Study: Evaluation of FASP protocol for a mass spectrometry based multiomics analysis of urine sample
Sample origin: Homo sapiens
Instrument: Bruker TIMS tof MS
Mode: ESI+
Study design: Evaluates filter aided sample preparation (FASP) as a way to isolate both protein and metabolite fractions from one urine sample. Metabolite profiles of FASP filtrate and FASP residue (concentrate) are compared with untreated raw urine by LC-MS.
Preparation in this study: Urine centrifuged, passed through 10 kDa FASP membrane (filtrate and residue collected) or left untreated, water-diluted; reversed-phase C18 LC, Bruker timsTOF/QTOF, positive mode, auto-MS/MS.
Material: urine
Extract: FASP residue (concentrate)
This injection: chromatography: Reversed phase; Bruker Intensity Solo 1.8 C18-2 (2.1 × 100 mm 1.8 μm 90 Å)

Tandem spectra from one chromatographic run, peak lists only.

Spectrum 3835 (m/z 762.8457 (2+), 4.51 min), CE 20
69.0342 -- 75
85.0278 -- 84
116.0691 -- 92
129.0531 -- 59
138.0542 -- 66
143.1169 -- 55
145.0508 -- 54
145.0959 -- 98
147.0669 -- 62
167.0356 -- 114
173.0439 -- 54
185.0905 -- 77
214.1215 -- 53
218.1167 -- 81
268.1263 -- 56
332.1999 -- 54
349.1403 -- 53
438.7373 -- 56
503.2208 -- 58
541.2769 -- 58
600.7930 -- 135
601.3411 -- 56
601.7965 -- 86
628.9547 -- 54
667.2716 -- 69
707.3671 -- 65
762.8455 -- 999
764.3481 -- 144

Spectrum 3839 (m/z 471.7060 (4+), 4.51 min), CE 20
44.0494 -- 999
60.0439 -- 351
70.0288 -- 114
84.0436 -- 216
84.0809 -- 114
102.0534 -- 198
110.0707 -- 451
139.0500 -- 155
172.0599 -- 145
181.0612 -- 260
182.0624 -- 126
217.0811 -- 823
245.0752 -- 218
469.5485 -- 158
469.8822 -- 149
475.5547 -- 187
504.9029 -- 169
523.5706 -- 239
547.2436 -- 148
547.5832 -- 163
547.9146 -- 120
555.7738 -- 227
594.2630 -- 112
648.3045 -- 256
649.3077 -- 166
704.3181 -- 157
712.8241 -- 109
747.8302 -- 159

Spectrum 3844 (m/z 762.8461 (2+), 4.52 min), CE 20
60.0439 -- 82
75.0450 -- 90
116.0698 -- 257
127.0366 -- 143
145.0498 -- 113
145.0968 -- 76
147.0455 -- 79
171.1123 -- 143
182.0819 -- 78
183.0760 -- 78
197.0417 -- 117
203.1038 -- 155
245.1374 -- 81
296.1584 -- 87
315.2019 -- 87
473.2699 -- 122
498.7032 -- 101
600.7969 -- 147
601.2844 -- 82
621.2888 -- 81
629.3105 -- 84
681.8173 -- 116
713.2661 -- 79
754.3047 -- 78
762.8445 -- 999
764.3483 -- 260
800.0263 -- 76
865.3381 -- 76

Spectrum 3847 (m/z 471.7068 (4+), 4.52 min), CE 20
44.0496 -- 999
60.0444 -- 226
84.0439 -- 174
102.0540 -- 207
110.0711 -- 994
129.1008 -- 115
154.0492 -- 187
171.0757 -- 124
172.0608 -- 111
173.0912 -- 112
181.0615 -- 203
199.0699 -- 109
217.0813 -- 834
245.0780 -- 442
504.5642 -- 352
504.9030 -- 113
517.5736 -- 195
517.9025 -- 116
523.5731 -- 144
523.9073 -- 114
524.2423 -- 151
547.2502 -- 146
547.5864 -- 194
548.3108 -- 125
555.7763 -- 203
613.2870 -- 119
649.3117 -- 154
712.8281 -- 158

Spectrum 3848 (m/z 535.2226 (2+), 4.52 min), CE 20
43.0179 -- 109
61.0280 -- 367
69.0322 -- 109
70.0646 -- 95
85.0275 -- 325
116.0694 -- 148
143.0816 -- 210
145.0499 -- 233
163.0578 -- 164
171.0751 -- 317
189.0853 -- 99
217.0804 -- 93
227.1035 -- 99
228.1043 -- 90
245.0767 -- 125
373.1711 -- 999
373.6713 -- 241
374.1760 -- 97
385.1720 -- 87
454.1968 -- 175
454.6946 -- 131
483.2227 -- 88
535.2233 -- 226
547.2501 -- 152
630.2698 -- 215
745.3344 -- 340
746.3352 -- 130
907.3843 -- 93

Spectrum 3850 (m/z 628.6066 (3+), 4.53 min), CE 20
43.0291 -- 49
102.0546 -- 103
110.0702 -- 211
129.0647 -- 45
129.1016 -- 60
136.0872 -- 55
144.0654 -- 62
199.0695 -- 44
217.0813 -- 279
218.0807 -- 48
225.0984 -- 42
245.0743 -- 180
246.0805 -- 80
278.1236 -- 45
521.9043 -- 48
523.8954 -- 45
547.2496 -- 103
547.5872 -- 58
548.2600 -- 56
571.1954 -- 45
622.6019 -- 62
622.9344 -- 65
623.2411 -- 45
628.6057 -- 999
756.8405 -- 48
785.3476 -- 93
820.3755 -- 210
820.8741 -- 98

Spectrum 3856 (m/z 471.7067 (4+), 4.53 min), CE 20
44.0492 -- 777
60.0441 -- 197
70.0290 -- 116
88.0392 -- 112
102.0548 -- 100
110.0708 -- 999
126.0544 -- 92
129.0984 -- 95
155.0830 -- 102
181.0608 -- 191
183.0752 -- 125
199.0714 -- 120
217.0813 -- 568
245.0760 -- 441
475.5498 -- 110
498.5648 -- 102
504.8974 -- 121
517.5698 -- 152
523.5713 -- 154
524.2388 -- 135
547.9186 -- 96
548.3141 -- 116
555.2686 -- 90
612.7865 -- 155
613.2892 -- 184
648.3045 -- 238
648.8039 -- 101
704.3174 -- 106

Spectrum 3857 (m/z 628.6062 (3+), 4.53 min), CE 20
44.0488 -- 105
60.0441 -- 69
110.0705 -- 378
127.0512 -- 72
129.1010 -- 91
171.0753 -- 148
199.0686 -- 85
217.0820 -- 231
245.0764 -- 262
253.0907 -- 92
268.1763 -- 69
322.1144 -- 63
383.1666 -- 80
541.2443 -- 66
547.5815 -- 71
548.2570 -- 57
555.7794 -- 86
622.6003 -- 164
622.9380 -- 90
628.6061 -- 999
648.3100 -- 65
727.3511 -- 59
756.3502 -- 66
784.8448 -- 114
785.3528 -- 137
820.3712 -- 203
820.8665 -- 126
821.3744 -- 71

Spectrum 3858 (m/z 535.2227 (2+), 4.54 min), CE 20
43.0188 -- 217
44.0487 -- 165
70.0658 -- 222
82.0641 -- 154
85.0280 -- 426
97.0282 -- 146
116.0706 -- 325
117.0737 -- 154
127.0394 -- 183
143.0810 -- 199
145.0487 -- 285
145.0964 -- 207
171.0757 -- 473
202.1178 -- 182
262.0387 -- 191
313.1510 -- 271
373.1708 -- 999
373.6722 -- 541
374.1725 -- 233
444.2068 -- 284
454.1994 -- 378
454.6958 -- 188
535.2255 -- 287
628.6066 -- 159
630.2681 -- 179
745.3331 -- 407
746.3346 -- 151
907.3810 -- 250

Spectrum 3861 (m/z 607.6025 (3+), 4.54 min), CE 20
43.0178 -- 273
61.0288 -- 393
68.0490 -- 283
85.0297 -- 234
100.0742 -- 216
129.1016 -- 246
143.0814 -- 229
145.0965 -- 263
171.0770 -- 400
242.1476 -- 229
270.1436 -- 224
391.5369 -- 360
391.8674 -- 358
445.5515 -- 303
499.5685 -- 795
499.9034 -- 495
500.2379 -- 368
553.5828 -- 368
553.9203 -- 355
587.7946 -- 209
607.6021 -- 999
609.6016 -- 383
609.9325 -- 542
668.3210 -- 196
748.8486 -- 418
749.3498 -- 328
749.8470 -- 388
829.8672 -- 251

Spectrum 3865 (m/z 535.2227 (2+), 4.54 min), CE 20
53.0386 -- 191
57.0342 -- 292
61.0279 -- 181
69.0337 -- 177
85.0281 -- 600
99.0952 -- 183
100.0750 -- 179
112.0385 -- 201
116.0694 -- 375
127.0396 -- 322
143.0806 -- 912
145.0500 -- 336
145.0983 -- 218
171.0759 -- 505
185.0909 -- 203
210.1216 -- 181
227.1013 -- 197
373.1680 -- 999
373.6743 -- 224
374.1759 -- 445
394.1740 -- 238
454.1910 -- 461
455.1989 -- 203
507.2305 -- 260
523.9069 -- 232
535.2250 -- 550
745.3358 -- 785
746.3438 -- 203

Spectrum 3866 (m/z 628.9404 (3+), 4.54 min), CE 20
84.0445 -- 78
102.0535 -- 50
110.0711 -- 321
126.0546 -- 103
129.1042 -- 46
136.0753 -- 48
181.0608 -- 71
217.0818 -- 231
245.0764 -- 159
246.0793 -- 50
293.1205 -- 45
309.1217 -- 47
373.1354 -- 49
547.2487 -- 89
547.5858 -- 97
555.2689 -- 52
590.2618 -- 60
616.9268 -- 51
622.9368 -- 79
628.9421 -- 999
648.8092 -- 55
649.3127 -- 47
712.8250 -- 52
784.8575 -- 68
785.3517 -- 61
785.8573 -- 46
820.3672 -- 65
820.8715 -- 54

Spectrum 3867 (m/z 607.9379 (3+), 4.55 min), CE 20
43.0181 -- 173
61.0292 -- 193
69.0337 -- 154
97.0271 -- 182
116.0709 -- 253
138.0547 -- 197
143.0821 -- 250
145.0493 -- 151
167.0793 -- 166
171.0739 -- 237
240.0974 -- 255
242.1496 -- 145
391.5356 -- 211
392.2041 -- 172
445.5530 -- 440
445.8878 -- 218
499.5677 -- 707
499.9029 -- 572
500.2333 -- 265
553.9203 -- 184
554.2542 -- 220
586.7983 -- 267
587.3044 -- 200
607.9379 -- 999
609.5985 -- 331
609.9299 -- 187
748.8485 -- 374
749.3490 -- 316

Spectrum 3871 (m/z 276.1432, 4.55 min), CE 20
41.0378 -- 268
43.0178 -- 537
43.0556 -- 349
56.9679 -- 362
57.0343 -- 570
57.0405 -- 288
58.0656 -- 349
60.0805 -- 999
68.0476 -- 369
70.0655 -- 275
75.0084 -- 463
85.0295 -- 751
86.0582 -- 375
87.0308 -- 309
87.0438 -- 798
125.0692 -- 322
136.0744 -- 349
140.1062 -- 235
141.0359 -- 309
143.0173 -- 302
168.1157 -- 282
194.0285 -- 215
194.9883 -- 389
199.0609 -- 583
203.1486 -- 248
217.0708 -- 322
241.0624 -- 268
276.1431 -- 382

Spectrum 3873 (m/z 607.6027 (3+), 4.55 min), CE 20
57.0346 -- 172
61.0276 -- 311
69.0356 -- 200
85.0285 -- 208
86.0607 -- 158
116.0700 -- 293
127.0365 -- 150
143.0784 -- 180
145.0496 -- 177
167.0794 -- 229
171.0763 -- 328
270.1423 -- 187
391.5336 -- 336
445.5542 -- 259
499.5691 -- 531
499.9026 -- 661
500.2375 -- 297
500.5692 -- 239
553.5880 -- 417
553.9199 -- 321
587.2983 -- 499
607.6026 -- 999
667.8221 -- 322
668.3259 -- 146
748.8500 -- 296
749.3488 -- 406
749.8511 -- 181
829.8690 -- 173

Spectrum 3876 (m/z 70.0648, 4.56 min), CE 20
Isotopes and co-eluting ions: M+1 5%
70.3868 -- 999

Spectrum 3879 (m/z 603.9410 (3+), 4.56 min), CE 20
60.0450 -- 312
91.0363 -- 302
109.0276 -- 507
117.0516 -- 429
127.0374 -- 639
132.0641 -- 429
145.0980 -- 434
149.2973 -- 327
151.0385 -- 292
274.6111 -- 297
435.5487 -- 302
439.5502 -- 322
442.2205 -- 312
445.1731 -- 351
445.5481 -- 292
484.2367 -- 317
495.5707 -- 443
522.5113 -- 292
525.2634 -- 317
553.5856 -- 473
580.8040 -- 560
586.7955 -- 361
603.9456 -- 370
607.6017 -- 624
610.8221 -- 327
662.8279 -- 439
742.8534 -- 999
743.3561 -- 668

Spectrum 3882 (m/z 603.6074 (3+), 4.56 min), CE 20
43.0185 -- 283
44.0493 -- 261
45.0337 -- 476
70.0651 -- 300
73.0286 -- 257
109.0408 -- 257
127.0358 -- 253
145.0502 -- 304
224.1040 -- 442
225.0883 -- 390
262.0356 -- 330
323.1328 -- 232
376.6932 -- 266
398.1894 -- 287
463.8626 -- 304
532.5839 -- 274
558.7034 -- 283
572.2828 -- 266
580.8005 -- 253
581.3037 -- 317
606.8082 -- 279
622.2995 -- 240
661.8279 -- 587
662.3273 -- 253
667.7991 -- 394
742.8524 -- 999
743.3591 -- 664
743.8599 -- 232

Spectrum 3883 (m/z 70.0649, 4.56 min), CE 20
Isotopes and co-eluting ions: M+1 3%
70.0642 -- 999

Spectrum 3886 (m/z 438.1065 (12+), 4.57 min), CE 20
43.0217 -- 124
44.0494 -- 429
45.0336 -- 228
45.0452 -- 133
60.0427 -- 149
70.0654 -- 144
84.0444 -- 268
84.0808 -- 122
89.0409 -- 131
108.0424 -- 122
108.0813 -- 129
114.0658 -- 999
126.0563 -- 129
129.1021 -- 142
136.0765 -- 232
145.0491 -- 133
161.0686 -- 133
168.0110 -- 225
185.0789 -- 140
197.0433 -- 201
204.0859 -- 180
217.1199 -- 171
228.0941 -- 153
264.0872 -- 129
268.1044 -- 126
274.0916 -- 469
350.1698 -- 151
438.1070 -- 223

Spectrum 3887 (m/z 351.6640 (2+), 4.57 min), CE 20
41.0417 -- 208
43.0556 -- 204
55.0532 -- 439
56.0500 -- 333
60.0448 -- 694
67.0531 -- 208
70.0353 -- 219
86.0959 -- 592
109.0394 -- 200
110.0706 -- 999
123.0543 -- 235
148.0576 -- 208
156.0758 -- 341
157.0401 -- 204
175.0695 -- 208
198.0756 -- 188
235.6249 -- 219
241.5949 -- 259
245.5889 -- 251
256.1332 -- 200
260.1164 -- 408
263.6032 -- 537
268.6040 -- 333
277.1096 -- 223
307.0434 -- 215
320.6527 -- 192
328.1039 -- 184
328.6594 -- 259

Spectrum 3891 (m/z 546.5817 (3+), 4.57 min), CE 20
43.0175 -- 659
55.0169 -- 243
60.0443 -- 312
61.0284 -- 288
69.0360 -- 236
73.0283 -- 416
86.0964 -- 323
116.0703 -- 347
127.0382 -- 219
143.0796 -- 309
145.0488 -- 784
145.0953 -- 736
171.0750 -- 635
185.0911 -- 236
274.0937 -- 520
432.5394 -- 267
493.2322 -- 225
495.2633 -- 999
495.7661 -- 409
546.5775 -- 229
576.2925 -- 756
576.7887 -- 295
657.3192 -- 368
657.8179 -- 923
658.3143 -- 544
665.9682 -- 274
738.3467 -- 340
738.8374 -- 222

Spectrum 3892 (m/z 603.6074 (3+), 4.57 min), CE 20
41.0386 -- 331
45.0325 -- 296
57.0331 -- 290
60.0441 -- 387
61.0288 -- 571
70.0638 -- 326
82.0643 -- 372
85.0278 -- 999
126.0537 -- 265
145.0494 -- 270
171.0770 -- 255
186.0723 -- 265
212.1016 -- 275
240.0969 -- 260
241.1309 -- 275
242.0742 -- 265
495.5720 -- 494
495.9032 -- 377
499.5677 -- 250
528.2468 -- 250
581.3072 -- 433
599.9236 -- 387
603.6053 -- 591
662.3229 -- 331
742.8588 -- 831
743.3571 -- 560
743.8556 -- 352
823.8824 -- 403

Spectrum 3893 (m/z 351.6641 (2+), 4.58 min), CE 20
44.9793 -- 327
45.0331 -- 372
60.0437 -- 450
61.0104 -- 366
72.0836 -- 294
83.0611 -- 418
84.0826 -- 483
94.0282 -- 313
99.0917 -- 313
102.0523 -- 340
110.0727 -- 803
115.0484 -- 333
122.0697 -- 287
131.0587 -- 483
143.0724 -- 320
156.0752 -- 372
165.0931 -- 313
172.0468 -- 431
172.9838 -- 294
176.0674 -- 646
197.0905 -- 999
244.1295 -- 379
245.6003 -- 496
263.6070 -- 333
325.6090 -- 366
328.1040 -- 438
343.1492 -- 542
509.1976 -- 379

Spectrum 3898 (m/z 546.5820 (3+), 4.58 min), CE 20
57.0330 -- 161
61.0280 -- 370
69.0333 -- 160
70.0641 -- 252
73.0287 -- 372
85.0287 -- 742
87.0430 -- 165
91.0388 -- 223
116.0689 -- 471
127.0384 -- 436
143.0818 -- 355
145.0487 -- 601
171.0767 -- 223
330.5096 -- 161
330.8480 -- 160
438.5489 -- 312
438.8757 -- 161
495.2643 -- 862
495.7625 -- 413
496.2704 -- 302
549.7772 -- 160
576.2911 -- 415
576.7947 -- 261
657.3148 -- 999
657.8159 -- 468
658.3200 -- 205
738.3437 -- 329
990.5212 -- 250

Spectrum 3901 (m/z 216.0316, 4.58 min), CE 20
44.9805 -- 460
53.0012 -- 421
53.0391 -- 431
56.0579 -- 490
59.9626 -- 88
61.0282 -- 401
65.0383 -- 401
68.0499 -- 206
71.5866 -- 88
72.0799 -- 999
83.0722 -- 696
85.2845 -- 88
86.0576 -- 127
91.0546 -- 803
100.2845 -- 88
126.9511 -- 480
127.0734 -- 558
128.9859 -- 235
130.0630 -- 411
136.0757 -- 558
138.0908 -- 421
144.0797 -- 490
147.0246 -- 411
150.0759 -- 255
168.1374 -- 401
182.1183 -- 372
189.1393 -- 353
198.1483 -- 500

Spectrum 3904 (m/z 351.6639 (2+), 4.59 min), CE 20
43.0544 -- 422
45.0334 -- 298
55.0542 -- 280
56.0495 -- 848
60.0441 -- 298
67.0540 -- 238
70.0279 -- 454
71.0488 -- 206
74.0046 -- 211
83.0603 -- 495
85.0829 -- 367
110.0697 -- 999
127.0857 -- 747
130.0680 -- 202
147.1104 -- 252
152.1432 -- 325
156.0749 -- 243
175.0843 -- 330
176.0697 -- 518
185.0761 -- 234
197.8893 -- 243
209.0921 -- 403
214.1932 -- 220
297.1122 -- 215
308.1058 -- 252
310.0978 -- 220
328.1057 -- 280
460.1602 -- 247

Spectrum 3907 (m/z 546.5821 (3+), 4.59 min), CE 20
43.0174 -- 197
45.0338 -- 450
55.0182 -- 211
61.0284 -- 237
69.0370 -- 195
85.0281 -- 366
97.0283 -- 302
127.0385 -- 348
143.0808 -- 309
145.0491 -- 396
145.0986 -- 175
171.0758 -- 302
185.0921 -- 202
438.5388 -- 180
492.5652 -- 247
495.2652 -- 999
495.7656 -- 588
549.2780 -- 172
558.2817 -- 282
558.7807 -- 186
567.2816 -- 195
576.2902 -- 461
576.7905 -- 186
657.3176 -- 917
657.8204 -- 242
658.3208 -- 216
738.3433 -- 245
738.8417 -- 239

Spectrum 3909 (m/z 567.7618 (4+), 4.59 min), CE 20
56.0498 -- 222
70.0648 -- 999
86.0589 -- 215
129.1019 -- 251
171.0753 -- 304
187.1090 -- 196
189.0865 -- 158
204.0842 -- 222
209.0578 -- 198
238.0796 -- 194
380.1149 -- 148
520.9885 -- 196
521.2479 -- 165
551.2582 -- 270
563.0071 -- 498
563.2593 -- 446
563.5074 -- 201
567.7591 -- 310
613.6257 -- 351
637.2906 -- 160
649.9561 -- 163
655.2988 -- 226
655.6313 -- 304
655.9588 -- 374
656.2924 -- 171
656.9596 -- 198
661.3011 -- 148
675.6382 -- 192

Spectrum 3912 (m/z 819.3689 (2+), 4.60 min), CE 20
45.0383 -- 59
57.0331 -- 60
61.0284 -- 61
97.0289 -- 88
127.0388 -- 63
144.0663 -- 100
145.0492 -- 129
171.0761 -- 74
180.1029 -- 62
185.0896 -- 105
186.0744 -- 83
204.0875 -- 94
205.0845 -- 65
284.1597 -- 70
366.1391 -- 86
420.7142 -- 68
428.2496 -- 66
448.2198 -- 68
467.2609 -- 75
470.2640 -- 62
540.7585 -- 82
582.2850 -- 68
713.6591 -- 100
713.9918 -- 86
762.3506 -- 70
817.3262 -- 92
819.3702 -- 999
820.8771 -- 124

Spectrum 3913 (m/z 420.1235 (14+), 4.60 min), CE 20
43.0182 -- 999
56.0490 -- 266
58.9952 -- 225
60.0441 -- 220
70.0652 -- 243
84.0445 -- 364
88.0384 -- 661
102.0547 -- 873
116.0738 -- 274
126.0552 -- 252
129.1017 -- 518
130.0489 -- 338
134.0447 -- 342
143.0799 -- 239
158.0436 -- 472
159.0296 -- 274
204.0862 -- 342
218.1232 -- 329
245.0773 -- 981
246.0772 -- 288
256.0821 -- 239
284.0775 -- 283
314.1818 -- 234
393.8731 -- 248
398.1135 -- 220
427.5661 -- 292
618.2589 -- 252
1223.5385 -- 292

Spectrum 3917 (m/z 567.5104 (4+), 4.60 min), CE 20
70.0652 -- 999
84.0798 -- 260
129.1018 -- 400
187.0717 -- 316
189.0875 -- 634
226.0811 -- 332
283.1030 -- 169
286.1389 -- 178
411.1597 -- 156
515.9854 -- 236
516.2347 -- 173
563.0057 -- 486
563.2597 -- 653
563.5050 -- 375
563.7621 -- 181
567.5106 -- 383
587.9464 -- 155
613.6214 -- 607
613.9571 -- 443
649.6251 -- 228
649.9551 -- 320
655.2900 -- 184
655.6340 -- 510
655.9623 -- 452
656.2999 -- 165
661.6405 -- 199
682.6431 -- 185
742.3530 -- 161

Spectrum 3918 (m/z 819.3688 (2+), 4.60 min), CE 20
45.0334 -- 72
60.0443 -- 127
85.0281 -- 71
116.0695 -- 214
145.0492 -- 108
145.0947 -- 65
204.0840 -- 94
241.0386 -- 71
274.0927 -- 156
414.7286 -- 79
420.2134 -- 76
428.2483 -- 72
429.2440 -- 71
495.2696 -- 102
519.7630 -- 76
561.2661 -- 66
657.2319 -- 71
677.7043 -- 84
713.6571 -- 72
713.9966 -- 123
730.4068 -- 70
738.3441 -- 66
748.8118 -- 85
748.9924 -- 82
762.0170 -- 72
819.3678 -- 999
820.8845 -- 133
1097.5420 -- 79

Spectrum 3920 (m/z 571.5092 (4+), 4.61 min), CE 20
70.0656 -- 999
85.0282 -- 295
110.0706 -- 300
143.0811 -- 450
163.0602 -- 281
171.0765 -- 368
186.1216 -- 400
189.0879 -- 436
250.0918 -- 304
292.1014 -- 472
315.1613 -- 277
411.1566 -- 295
511.2168 -- 363
524.7495 -- 395
543.7509 -- 309
567.2564 -- 863
567.5096 -- 631
567.7546 -- 518
579.9253 -- 354
618.9562 -- 400
619.2891 -- 340
655.2914 -- 345
655.6178 -- 450
661.2955 -- 545
666.9642 -- 545
681.6456 -- 354
693.6525 -- 300
835.3958 -- 372

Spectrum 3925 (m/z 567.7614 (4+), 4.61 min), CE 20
70.0648 -- 999
84.0806 -- 146
129.1027 -- 207
181.0606 -- 113
189.0864 -- 368
226.0822 -- 158
243.1074 -- 115
515.9904 -- 137
544.7512 -- 150
549.0013 -- 145
563.0088 -- 439
563.2576 -- 594
563.5104 -- 263
563.7618 -- 169
567.7595 -- 130
613.6246 -- 238
613.9597 -- 116
649.9569 -- 122
650.2911 -- 126
655.2979 -- 187
655.6281 -- 349
655.9601 -- 177
661.6426 -- 111
676.3149 -- 140
687.9811 -- 139
751.3353 -- 112
768.8340 -- 109
777.3687 -- 108

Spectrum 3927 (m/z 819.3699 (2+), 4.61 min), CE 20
41.0389 -- 189
45.0334 -- 75
55.0180 -- 75
69.0311 -- 83
85.0291 -- 116
103.0375 -- 75
127.0390 -- 101
138.0548 -- 163
145.0961 -- 66
155.0815 -- 70
167.0818 -- 130
174.0712 -- 80
186.0729 -- 87
204.0872 -- 156
211.1491 -- 75
242.1135 -- 109
274.0934 -- 122
528.2612 -- 68
540.7715 -- 87
644.2615 -- 109
713.9908 -- 124
719.6775 -- 95
738.3375 -- 70
756.3482 -- 69
762.3429 -- 90
819.3706 -- 999
820.8725 -- 178
989.5280 -- 70

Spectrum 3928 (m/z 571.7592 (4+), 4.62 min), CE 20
45.0328 -- 245
70.0661 -- 435
86.0605 -- 269
104.1073 -- 174
127.0375 -- 171
129.1016 -- 192
138.0532 -- 330
163.0605 -- 395
165.1035 -- 203
181.0577 -- 245
189.0871 -- 382
453.2217 -- 224
491.2183 -- 198
520.2394 -- 221
524.4892 -- 219
544.2431 -- 206
548.5014 -- 203
567.0058 -- 999
567.2628 -- 322
567.5084 -- 221
573.7566 -- 198
601.6070 -- 208
627.7770 -- 195
636.8043 -- 195
656.3094 -- 185
661.2957 -- 224
681.3105 -- 298
693.3098 -- 308

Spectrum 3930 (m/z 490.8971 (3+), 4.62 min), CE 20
43.0181 -- 228
44.0497 -- 402
60.0443 -- 910
70.0644 -- 389
96.0433 -- 228
101.0695 -- 289
106.0492 -- 613
110.0717 -- 255
116.0685 -- 236
126.0528 -- 430
129.1010 -- 552
138.0547 -- 536
143.0803 -- 355
144.0659 -- 585
148.0583 -- 575
155.0463 -- 413
173.0559 -- 308
173.0919 -- 297
204.0843 -- 325
301.1121 -- 261
316.1521 -- 328
316.6540 -- 300
388.4241 -- 239
541.2454 -- 300
559.2360 -- 255
585.7903 -- 999
586.2867 -- 572
631.3036 -- 250

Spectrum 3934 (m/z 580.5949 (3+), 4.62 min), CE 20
70.0642 -- 131
116.0689 -- 202
121.0273 -- 102
126.0543 -- 126
127.0507 -- 133
138.0532 -- 101
141.0644 -- 100
145.0485 -- 195
173.0909 -- 150
189.0858 -- 106
197.0415 -- 133
204.0869 -- 109
230.0773 -- 326
274.0904 -- 999
286.1384 -- 117
292.1021 -- 197
380.1175 -- 110
541.9057 -- 123
580.5928 -- 115
657.2383 -- 96
691.3205 -- 158
713.9886 -- 107
714.3284 -- 115
718.8137 -- 111
727.3215 -- 384
727.8252 -- 182
755.3535 -- 149
755.8544 -- 124

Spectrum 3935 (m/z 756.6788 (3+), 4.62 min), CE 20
102.0507 -- 132
126.0555 -- 81
129.1015 -- 140
138.0545 -- 210
159.0304 -- 116
171.0765 -- 83
179.0795 -- 90
189.0888 -- 180
189.7411 -- 81
198.0857 -- 94
209.0534 -- 158
274.0930 -- 199
284.0860 -- 104
299.1390 -- 104
391.1455 -- 100
530.2583 -- 85
546.5849 -- 106
547.9191 -- 80
551.7480 -- 137
554.2391 -- 95
563.7573 -- 88
597.7234 -- 94
621.6095 -- 99
624.2448 -- 90
750.6687 -- 154
750.9951 -- 175
751.3400 -- 185
756.6774 -- 999

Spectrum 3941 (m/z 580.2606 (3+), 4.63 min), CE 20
44.0488 -- 282
45.0328 -- 201
70.0649 -- 894
116.0700 -- 645
126.0547 -- 195
129.1031 -- 376
167.0326 -- 269
173.0903 -- 182
184.0719 -- 186
186.1222 -- 190
189.0851 -- 247
204.0827 -- 260
217.1171 -- 262
230.0769 -- 245
274.0928 -- 999
283.0967 -- 195
286.1393 -- 245
287.0948 -- 197
292.1010 -- 254
358.1349 -- 238
542.5760 -- 182
580.2612 -- 212
613.9579 -- 225
657.2371 -- 192
680.6408 -- 186
727.3232 -- 649
755.3470 -- 236
812.8569 -- 265

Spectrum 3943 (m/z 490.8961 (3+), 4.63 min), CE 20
60.0443 -- 174
70.0658 -- 208
84.0444 -- 110
84.0807 -- 223
88.0382 -- 125
101.0700 -- 285
106.0494 -- 279
110.0697 -- 113
126.0551 -- 190
127.0851 -- 98
129.0996 -- 194
130.0513 -- 129
144.0644 -- 194
145.0618 -- 159
148.0589 -- 368
186.0733 -- 100
190.0801 -- 317
204.0857 -- 463
275.1685 -- 149
316.1576 -- 123
448.7126 -- 106
473.2324 -- 151
505.5470 -- 106
518.2172 -- 114
537.2649 -- 111
585.7877 -- 999
586.2893 -- 397
587.2899 -- 279

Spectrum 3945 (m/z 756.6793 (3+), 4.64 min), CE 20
56.0499 -- 154
96.0801 -- 158
138.0556 -- 179
140.1209 -- 154
171.0756 -- 145
189.0851 -- 267
226.0925 -- 113
274.0911 -- 163
275.0989 -- 226
282.1186 -- 113
286.1391 -- 149
366.1257 -- 154
366.1404 -- 203
429.2029 -- 163
500.2179 -- 151
554.2545 -- 158
560.2867 -- 136
562.9579 -- 122
579.5694 -- 163
595.1831 -- 129
596.2848 -- 115
614.2915 -- 117
664.2820 -- 133
679.3341 -- 151
745.3358 -- 133
750.6746 -- 206
756.6747 -- 999
760.3265 -- 120

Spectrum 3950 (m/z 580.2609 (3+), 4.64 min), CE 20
44.0492 -- 290
68.0486 -- 309
70.0661 -- 517
86.0597 -- 368
116.0700 -- 999
121.0289 -- 461
129.1002 -- 274
143.0807 -- 274
167.0329 -- 346
189.0847 -- 421
197.0420 -- 362
230.0779 -- 908
274.0917 -- 740
286.1402 -- 418
287.0973 -- 477
292.1024 -- 376
358.1351 -- 517
574.2568 -- 498
574.5880 -- 733
574.9259 -- 519
614.2827 -- 306
698.8132 -- 312
714.3238 -- 458
727.3224 -- 799
727.8220 -- 581
812.3580 -- 368
812.8640 -- 277
813.3560 -- 402

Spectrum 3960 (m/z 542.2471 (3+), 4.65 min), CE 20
44.0498 -- 696
58.0654 -- 278
61.0285 -- 255
70.0642 -- 694
86.0596 -- 371
116.0703 -- 651
129.1015 -- 250
143.0798 -- 250
155.0796 -- 257
171.0748 -- 250
173.0551 -- 340
186.1234 -- 237
189.0845 -- 288
286.1374 -- 555
456.7074 -- 225
485.5633 -- 247
520.2007 -- 197
536.2437 -- 620
536.5803 -- 230
548.7603 -- 726
617.2979 -- 214
633.7939 -- 494
634.2944 -- 202
669.3063 -- 212
670.2991 -- 409
670.7999 -- 999
755.3356 -- 842
755.8312 -- 558

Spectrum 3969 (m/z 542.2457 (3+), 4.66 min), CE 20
44.0500 -- 321
68.0487 -- 203
69.0337 -- 136
70.0649 -- 999
86.0594 -- 271
116.0694 -- 706
143.0806 -- 217
171.0770 -- 139
185.0909 -- 141
189.0863 -- 257
208.1090 -- 134
244.0929 -- 145
286.1397 -- 650
457.2150 -- 190
530.5721 -- 176
536.2437 -- 287
536.5769 -- 148
544.2441 -- 159
548.7563 -- 472
549.2569 -- 178
634.7971 -- 196
670.3008 -- 770
670.7997 -- 382
691.3239 -- 324
691.8221 -- 173
755.3344 -- 243
755.8328 -- 289
756.3396 -- 349

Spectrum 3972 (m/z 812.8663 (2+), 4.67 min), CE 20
127.0487 -- 70
138.0575 -- 59
145.0487 -- 51
171.0731 -- 64
173.0531 -- 70
186.1240 -- 67
189.0857 -- 58
197.0415 -- 71
199.0717 -- 55
252.0818 -- 64
286.1385 -- 136
299.1729 -- 58
301.0613 -- 51
464.1539 -- 55
511.7396 -- 53
513.2296 -- 89
548.7564 -- 91
618.7959 -- 54
630.2910 -- 49
634.9602 -- 74
682.8190 -- 66
683.4458 -- 55
691.3264 -- 105
694.3319 -- 52
708.3167 -- 51
812.8638 -- 999
814.3726 -- 49
890.3396 -- 50

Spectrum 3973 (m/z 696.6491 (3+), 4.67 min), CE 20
70.0287 -- 38
70.0647 -- 173
75.0438 -- 61
86.0581 -- 68
110.0589 -- 70
110.0706 -- 43
146.1280 -- 37
173.0564 -- 51
173.0925 -- 58
186.0753 -- 65
195.1138 -- 38
250.1164 -- 61
274.0898 -- 79
295.1563 -- 44
416.1797 -- 41
484.2238 -- 43
536.2528 -- 40
542.7438 -- 54
572.9409 -- 40
590.2818 -- 55
591.9314 -- 48
614.2789 -- 49
628.5994 -- 46
631.3015 -- 39
641.7988 -- 48
667.2264 -- 38
696.6477 -- 999
785.3705 -- 48

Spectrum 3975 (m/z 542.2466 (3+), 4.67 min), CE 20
44.0503 -- 346
58.0657 -- 342
68.0484 -- 405
70.0649 -- 702
84.0818 -- 321
86.0593 -- 797
116.0700 -- 999
127.0498 -- 318
129.1020 -- 437
171.0777 -- 535
173.0917 -- 601
244.0891 -- 328
256.1276 -- 332
286.1417 -- 535
536.2457 -- 566
536.5764 -- 321
544.9258 -- 328
548.7563 -- 678
549.2575 -- 468
633.7955 -- 527
670.3032 -- 793
670.8024 -- 926
671.3055 -- 500
691.3232 -- 423
691.8194 -- 370
692.3235 -- 339
755.3318 -- 723
755.8367 -- 419

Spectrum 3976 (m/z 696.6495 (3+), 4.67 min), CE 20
42.0337 -- 30
43.0184 -- 54
44.0486 -- 33
56.0524 -- 42
60.0454 -- 53
70.0652 -- 95
115.0851 -- 28
118.0887 -- 34
129.1028 -- 172
138.0545 -- 37
187.0706 -- 28
187.1074 -- 82
262.1386 -- 32
277.6373 -- 33
282.1055 -- 31
324.1507 -- 31
327.1563 -- 29
442.2071 -- 53
529.2485 -- 31
552.2226 -- 38
612.3363 -- 30
616.2913 -- 30
641.0351 -- 47
696.6501 -- 999
698.8241 -- 40
699.9799 -- 30
889.8326 -- 30
1222.4012 -- 33

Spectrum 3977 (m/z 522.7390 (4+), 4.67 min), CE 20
44.0497 -- 373
60.0436 -- 480
70.0654 -- 999
86.0595 -- 176
99.0558 -- 127
102.0544 -- 150
116.0698 -- 151
127.0862 -- 130
145.0609 -- 188
171.0772 -- 249
187.1068 -- 214
188.1113 -- 116
543.5820 -- 118
567.5971 -- 226
581.9460 -- 107
582.6148 -- 147
599.9393 -- 187
604.9498 -- 154
605.2843 -- 193
609.2667 -- 146
628.2783 -- 504
628.6135 -- 476
628.9457 -- 199
629.2831 -- 188
629.6155 -- 154
629.9578 -- 207
634.9562 -- 118
653.9686 -- 123
